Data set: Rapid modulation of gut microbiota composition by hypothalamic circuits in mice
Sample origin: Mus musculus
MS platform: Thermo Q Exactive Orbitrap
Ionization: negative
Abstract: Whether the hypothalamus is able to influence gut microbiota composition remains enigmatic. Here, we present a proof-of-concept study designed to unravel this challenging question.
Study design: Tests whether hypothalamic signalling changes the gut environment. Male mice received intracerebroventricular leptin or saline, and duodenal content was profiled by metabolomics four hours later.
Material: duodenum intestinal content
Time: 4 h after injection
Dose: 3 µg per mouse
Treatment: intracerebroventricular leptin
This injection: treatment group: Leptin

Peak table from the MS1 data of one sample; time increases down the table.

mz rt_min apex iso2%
191.9471 20.51 4.6e5 -
91.0273 20.51 4.3e5 -
242.9435 20.51 4.0e5 -
304.9138 20.51 1.7e5 -
218.9827 20.51 1.4e5 -
310.9311 20.51 1.3e5 -
286.9696 20.51 8.5e4 -
188.9726 20.51 5.2e4 -
155.0474 20.51 4.8e4 -
225.9270 20.56 2.1e5 -
164.9283 20.56 1.8e5 -
146.9622 20.56 1.5e5 -
320.8866 20.56 9.9e4 -
276.9237 20.56 5.5e4 -
166.9254 20.56 5.2e4 -
124.0415 20.56 4.9e4 -
354.9574 20.56 4.0e4 -
173.0100 20.56 3.9e4 -
208.9361 20.62 1.8e5 -
259.9333 20.62 1.7e5 -
181.9184 20.62 9.0e4 -
372.9016 20.62 6.8e4 -
300.9019 20.62 4.4e4 -
197.0674 20.62 3.7e4 -
249.9047 20.62 3.5e4 -
90.9916 20.67 8.7e4 -
232.9150 20.67 6.7e4 -
178.9499 20.67 6.5e4 -
235.9726 20.67 5.0e4 -
246.9878 20.67 4.2e4 -
126.9063 20.72 4.8e4 -
163.0411 20.78 3.1e4 -
152.9971 20.78 3.0e4 -
378.9188 20.83 4.1e4 -
135.9722 20.83 3.3e4 -
113.0257 20.89 6.2e4 -
236.9536 20.89 4.9e4 -
68.9958 20.94 3.4e5 -
130.9935 20.94 4.3e4 -
343.8942 20.94 4.0e4 -
90.9798 20.99 1.5e5 -
181.0377 20.99 5.5e4 -
157.8845 20.99 4.2e4 -
235.9264 20.99 4.2e4 -
172.9423 20.99 4.1e4 -
90.9813 21.05 4.0e5 -
129.0319 21.05 4.4e4 -
153.0317 21.05 4.1e4 -
71.0139 21.10 1.9e5 -
229.0061 21.10 7.0e4 -
115.0161 21.10 4.9e4 -
126.0210 21.10 4.6e4 -
177.0412 21.10 3.0e4 -
166.8341 21.15 1.1e5 -
137.0255 21.15 7.6e4 -
187.0984 21.15 6.0e4 -
210.9321 21.15 5.1e4 -
128.8793 21.15 4.9e4 -
181.9481 21.15 4.6e4 -
175.0258 21.15 4.4e4 -
170.9454 21.15 4.2e4 -
144.9245 21.15 4.0e4 -
188.9339 21.26 4.6e4 -
114.0208 21.32 3.7e4 -
218.8766 21.32 3.3e4 -
182.9965 21.37 1.0e5 -
68.9941 21.37 4.3e4 -
186.8648 21.37 4.0e4 -
152.9971 21.37 3.5e4 -
187.8531 21.37 3.4e4 -
157.0376 21.37 3.1e4 -
91.0277 21.42 4.2e5 -
104.9550 21.42 6.6e4 -
239.9039 21.42 5.1e4 -
194.0830 21.42 3.7e4 -
216.8843 21.42 3.6e4 -
159.0674 21.42 3.5e4 -
780.3939 21.48 5.3e4 -
173.0940 21.48 3.9e4 -
240.9023 21.48 3.2e4 -
304.2361 21.48 3.2e4 -
171.0784 21.48 2.7e4 -
187.8736 21.53 4.3e4 -
313.9310 21.53 3.5e4 -
139.0049 21.53 3.2e4 -
90.9812 21.58 4.6e5 -
260.9158 21.58 4.0e4 -
91.0284 21.64 3.2e5 -
236.9536 21.64 4.5e4 -
74.0249 21.64 3.7e4 -
154.9972 21.64 3.0e4 -
92.9286 21.69 5.6e4 -
146.9841 21.74 6.2e4 -
171.9873 21.74 4.2e4 -
159.9873 21.74 4.1e4 -
394.8910 21.74 4.0e4 -
187.1095 21.80 1.0e5 -
197.8529 21.80 8.1e4 -
229.0062 21.80 7.2e4 -
182.8975 21.80 6.0e4 -
181.0726 21.80 5.8e4 -
181.0378 21.80 5.8e4 -
238.9321 21.80 3.7e4 -
71.0139 21.85 1.8e5 -
209.9196 21.85 4.3e4 -
88.9886 21.85 4.1e4 -
264.9343 21.85 3.9e4 -
228.9991 21.90 1.8e5 -
316.9481 21.90 3.5e4 -
172.9422 21.90 3.4e4 -
98.0257 21.96 3.7e4 -
454.2891 21.96 3.5e4 -
90.9809 22.01 4.2e5 -
172.8311 22.01 9.0e4 -
204.9251 22.01 6.7e4 -
209.9496 22.01 5.9e4 -
199.8507 22.01 4.4e4 -
61.9895 22.01 4.3e4 -
115.0050 22.01 4.2e4 -
224.9997 22.07 7.5e4 -
195.8559 22.07 5.4e4 -
316.8745 22.07 4.4e4 -
313.0980 22.07 2.8e4 -
68.9958 22.12 3.6e5 -
170.8343 22.12 1.4e5 -
168.8372 22.12 1.1e5 -
142.9829 22.12 5.8e4 -
91.0275 22.17 4.1e5 -
159.9874 22.17 4.4e4 -
194.0829 22.17 4.2e4 -
116.9085 22.17 4.1e4 -
114.0207 22.17 4.0e4 -
136.9111 22.23 3.8e4 -
179.0572 22.23 3.7e4 -
170.8849 22.28 5.1e4 -
138.8613 22.28 4.2e4 -
191.8628 22.28 4.1e4 -
453.3046 22.28 2.6e4 -
114.9911 22.33 4.7e4 -
182.9792 22.39 5.4e4 -
160.9633 22.39 2.8e4 -
173.0941 22.39 2.3e4 -
343.8940 22.44 7.8e4 -
265.8771 22.44 4.4e4 -
125.0368 22.44 4.3e4 -
239.0776 22.44 4.1e4 -
159.0674 22.44 4.1e4 -
467.3018 22.44 3.9e4 -
196.9476 22.44 3.8e4 -
163.9300 22.44 3.7e4 -
126.9062 22.44 3.6e4 -
145.0882 22.44 3.2e4 -
226.0652 22.44 3.1e4 -
91.0276 22.49 4.3e5 -
229.0059 22.49 7.0e4 -
248.8870 22.49 4.9e4 -
237.9504 22.49 4.2e4 -
164.9485 22.49 3.3e4 -
147.9713 22.49 2.7e4 -
91.0347 22.55 3.3e4 -
75.0090 22.60 4.6e5 -
68.9958 22.60 3.4e5 -
146.9398 22.60 2.6e5 -
113.0257 22.60 5.4e4 -
183.8490 22.60 4.9e4 -
217.8778 22.60 4.2e4 -
394.8910 22.60 4.1e4 -
241.9162 22.60 3.6e4 -
292.8962 22.60 3.1e4 -
122.0260 22.65 1.3e5 -
115.0413 22.65 7.5e4 -
188.9500 22.65 7.2e4 -
239.9039 22.65 6.6e4 -
188.9338 22.65 6.1e4 -
130.9935 22.65 4.4e4 -
163.0411 22.65 3.7e4 -
91.0973 22.65 3.4e4 -
91.0278 22.71 3.8e5 -
92.0351 22.71 1.0e5 -
326.9034 22.71 9.6e4 -
210.8678 22.71 7.5e4 -
187.8531 22.71 5.6e4 -
157.0378 22.71 3.8e4 -
313.0982 22.71 3.7e4 -
177.0412 22.71 2.2e4 -
92.9754 22.76 2.6e5 -
129.0570 22.76 2.3e5 -
190.8594 22.76 1.3e5 -
98.0255 22.76 5.7e4 -
153.9010 22.76 4.5e4 -
155.8753 22.76 4.0e4 -
218.9830 22.76 3.9e4 -
172.9422 22.76 3.9e4 -
158.9920 22.76 3.6e4 -
185.8460 22.76 3.4e4 -
134.0008 22.76 3.2e4 -
144.9443 22.76 3.0e4 -
144.0464 22.76 2.9e4 -
90.9810 22.81 4.3e5 -
163.8407 22.81 8.5e4 -
88.0045 22.81 3.9e4 -
194.9893 22.81 3.6e4 -
181.0725 22.81 3.3e4 -
199.8875 22.87 7.9e4 -
187.8733 22.87 5.3e4 -
216.8835 22.87 3.9e4 -
181.0377 22.87 3.9e4 -
131.0474 22.87 3.8e4 -
213.9172 22.87 3.7e4 -
181.9185 22.87 2.3e4 -
258.9155 22.92 1.6e5 -
316.9211 22.92 5.0e4 -
187.9351 22.92 3.9e4 -
216.8845 22.92 3.6e4 -
164.9581 22.92 3.5e4 -
132.0679 22.97 5.0e4 -
295.2280 22.97 2.6e4 -
114.0208 23.03 3.9e4 -
96.0099 23.08 6.1e4 -
236.9538 23.08 3.6e4 -
143.0724 23.08 2.5e4 -
148.9712 23.13 1.1e5 -
514.2838 23.13 1.0e5 -
116.9085 23.13 4.0e4 -
142.9973 23.13 3.7e4 -
178.9213 23.13 3.6e4 -
181.9480 23.13 3.2e4 -
315.8333 23.13 2.7e4 -
282.9404 23.13 2.3e4 -
98.0255 23.19 6.1e4 -
235.9263 23.19 5.2e4 -
90.9810 23.24 4.4e5 -
84.9437 23.24 6.3e4 -
248.9604 23.29 1.2e5 -
88.9886 23.29 5.0e4 -
316.9480 23.29 4.6e4 -
155.8752 23.29 4.5e4 -
289.9018 23.29 3.8e4 -
264.9342 23.29 3.8e4 -
91.0277 23.35 4.4e5 -
174.0029 23.35 2.5e5 -
248.9219 23.35 6.7e4 -
171.9873 23.35 5.6e4 -
88.0045 23.35 4.8e4 -
129.0318 23.35 4.7e4 -
155.0473 23.35 4.1e4 -
238.9320 23.35 3.9e4 -
157.0129 23.40 2.5e5 -
231.9438 23.40 1.4e5 -
92.9286 23.40 5.5e4 -
159.9873 23.40 5.1e4 -
130.9934 23.40 4.6e4 -
124.0416 23.40 4.1e4 -
175.0258 23.40 3.9e4 -
144.9245 23.40 3.8e4 -
780.4043 23.40 3.7e4 -
128.9343 23.45 7.1e5 -
91.0281 23.45 4.1e5 -
180.9739 23.45 2.3e5 -
182.9807 23.45 9.2e4 -
96.9704 23.45 6.7e4 -
313.0984 23.45 4.5e4 -
113.0564 23.45 4.0e4 -
135.9722 23.45 3.5e4 -
147.9714 23.45 3.3e4 -
292.8959 23.45 2.5e4 -
213.9113 23.51 6.2e4 -
453.3047 23.51 3.6e4 -
68.9954 23.56 3.4e5 -
82.9466 23.56 7.2e4 -
186.8649 23.56 4.0e4 -
154.9972 23.61 4.1e4 -
127.9405 23.61 3.7e4 -
90.9817 23.67 3.1e5 -
128.8792 23.67 3.4e4 -
125.0367 23.67 2.9e4 -
192.9295 23.77 6.9e5 -
194.9249 23.77 2.5e5 -
146.9244 23.77 2.1e5 -
260.9158 23.77 1.4e5 -
102.9345 23.77 8.7e4 -
148.9198 23.77 8.5e4 -
136.8957 23.77 6.5e4 -
249.8918 23.77 4.7e4 -
114.9910 23.77 4.6e4 -
163.9146 23.77 4.6e4 -
270.9351 23.77 3.6e4 -
160.0420 23.77 3.6e4 -
226.9095 23.83 2.9e5 -
209.9196 23.83 1.6e5 -
196.9220 23.83 5.6e4 -
246.8950 23.83 5.4e4 -
68.9958 23.88 3.6e5 -
148.9400 23.88 4.8e4 -
245.9034 23.88 4.1e4 -
228.9049 23.94 1.3e5 -
277.9061 23.94 7.1e4 -
190.9503 23.94 5.8e4 -
423.2751 23.94 5.5e4 -
182.9009 23.94 4.5e4 -
330.8989 23.94 3.8e4 -
138.8613 23.94 3.5e4 -
328.9037 23.99 6.5e4 -
182.9199 23.99 4.6e4 -
345.8942 23.99 4.4e4 -
244.8965 23.99 4.2e4 -
194.0829 23.99 4.2e4 -
250.8871 23.99 2.7e4 -
91.0275 24.05 4.7e5 -
262.9114 24.05 7.0e4 -
182.8973 24.05 5.2e4 -
237.9501 24.05 3.0e4 -
116.0366 24.10 1.2e5 -
132.0679 24.10 5.3e4 -
219.0150 24.10 5.1e4 -
123.0627 24.10 5.0e4 -
327.2331 24.10 3.6e4 -
313.2381 24.10 2.9e4 -
247.8923 24.15 1.2e5 -
126.0209 24.15 4.9e4 -
131.0474 24.15 4.1e4 -
193.9329 24.15 3.3e4 -
294.8964 24.15 3.2e4 -
181.0377 24.21 4.9e4 -
316.9482 24.21 3.4e4 -
90.9813 24.26 4.5e5 -
91.0179 24.26 1.0e5 -
201.1252 24.26 5.2e4 -
211.9142 24.32 1.2e5 -
82.9464 24.32 5.5e4 -
236.9542 24.32 3.4e4 -
187.9351 24.32 3.3e4 -
159.9663 24.32 2.5e4 -
91.0277 24.37 4.6e5 -
102.0205 24.37 8.7e4 -
452.3014 24.42 1.0e5 -
142.9973 24.42 4.0e4 -
196.9214 24.42 3.2e4 -
238.9318 24.53 4.3e4 -
114.9911 24.58 3.9e4 -
191.9295 24.64 4.3e4 -
172.8310 24.69 1.7e5 -
159.9874 24.69 5.2e4 -
113.0564 24.69 5.0e4 -
128.8793 24.69 4.0e4 -
170.8342 24.74 3.1e5 -
168.8372 24.74 1.8e5 -
82.9466 24.74 3.9e4 -
125.0367 24.74 3.4e4 -
94.9726 24.80 1.0e5 -
126.9062 24.80 4.7e4 -
295.2278 24.80 3.2e4 -
143.0724 24.80 3.2e4 -
195.8558 24.85 1.8e5 -
90.9934 24.85 1.2e5 -
199.8506 24.85 8.6e4 -
214.8915 24.85 5.2e4 -
115.0049 24.85 4.6e4 -
178.9213 24.85 3.9e4 -
214.9541 24.85 3.6e4 -
245.9022 24.85 3.3e4 -
197.8527 24.91 1.9e5 -
171.9873 24.91 3.8e4 -
92.0107 24.96 1.0e5 -
90.9813 25.02 4.4e5 -
91.0156 25.02 1.3e5 -
153.9010 25.02 4.8e4 -
113.0257 25.02 4.6e4 -
184.9028 25.02 3.9e4 -
163.0412 25.02 3.5e4 -
187.0983 25.07 4.4e4 -
188.8586 25.07 4.3e4 -
62.9853 25.07 4.0e4 -
192.8562 25.07 3.7e4 -
209.9495 25.12 1.2e5 -
467.3008 25.12 4.6e4 -
98.0257 25.12 4.3e4 -
145.8632 25.12 3.7e4 -
219.0149 25.12 3.5e4 -
514.2836 25.18 4.7e5 -
197.8086 25.18 1.9e5 -
142.0520 25.18 9.5e4 -
194.1041 25.18 7.6e4 -
159.0786 25.18 6.7e4 -
91.9906 25.18 5.7e4 -
159.0673 25.18 4.1e4 -
173.0829 25.18 3.4e4 -
90.9986 25.23 2.4e5 -
102.0205 25.23 9.1e4 -
201.1251 25.23 7.1e4 -
265.9504 25.23 6.9e4 -
187.1095 25.23 6.7e4 -
189.8705 25.23 4.5e4 -
130.9934 25.23 4.3e4 -
115.0161 25.23 3.7e4 -
299.9310 25.23 3.6e4 -
262.8827 25.23 2.9e4 -
207.9191 25.28 2.0e5 -
91.0151 25.28 1.2e5 -
187.8528 25.28 7.6e4 -
